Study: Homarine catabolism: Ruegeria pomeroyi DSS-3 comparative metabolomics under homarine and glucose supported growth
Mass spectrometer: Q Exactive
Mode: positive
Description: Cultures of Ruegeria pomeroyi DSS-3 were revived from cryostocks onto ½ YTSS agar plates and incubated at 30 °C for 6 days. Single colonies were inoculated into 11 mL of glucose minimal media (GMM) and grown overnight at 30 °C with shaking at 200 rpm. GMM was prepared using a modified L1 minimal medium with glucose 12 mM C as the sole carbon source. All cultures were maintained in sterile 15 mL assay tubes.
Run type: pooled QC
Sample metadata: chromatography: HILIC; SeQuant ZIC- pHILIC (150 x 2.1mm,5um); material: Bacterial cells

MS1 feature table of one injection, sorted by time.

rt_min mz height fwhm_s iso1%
11.44 123.0555 8.2e4 50 -
11.44 161.1286 4.2e4 17 -
11.44 318.0986 3.8e4 7 -
11.44 552.0764 3.2e4 9 -
11.44 443.9664 2.6e4 9 -
11.46 112.0621 4.5e4 8 -
11.46 85.0419 3.8e4 7 -
11.46 100.0397 2.9e4 21 -
11.47 96.0449 4.7e4 11 -
11.47 403.1118 3.4e4 15 -
11.49 396.3946 3.8e4 13 -
11.50 270.1481 4.7e4 23 -
11.50 279.1590 3.3e4 15 -
11.52 248.0197 1.2e5 18 -
11.52 151.0679 6.6e4 15 -
11.54 175.0712 9.6e4 9 -
11.54 172.0604 8.7e4 16 -
11.54 148.1549 7.4e4 6 -
11.54 176.1394 5.1e4 61 -
11.55 148.0271 1.1e5 11 -
11.55 100.1125 9.5e4 284 -
11.55 147.0917 8.2e4 65 -
11.55 125.0381 5.0e4 22 -
11.57 107.0607 9.8e4 11 -
11.57 502.0952 8.0e4 22 -
11.57 233.0507 7.3e4 13 -
11.57 355.0417 6.2e4 26 -
11.57 147.9650 5.8e4 5 -
11.57 352.9088 5.1e4 11 -
11.57 123.8850 4.6e4 18 -
11.57 79.0423 4.4e4 14 -
11.58 131.0471 1.2e5 12 -
11.58 138.0914 1.1e5 140 -
11.58 227.0338 8.9e4 7 -
11.58 359.1481 8.8e4 14 -
11.58 141.0004 7.9e4 56 -
11.58 226.7518 6.8e4 18 -
11.58 268.0603 6.3e4 27 -
11.60 304.0148 9.5e4 16 -
11.60 252.0829 6.7e4 23 -
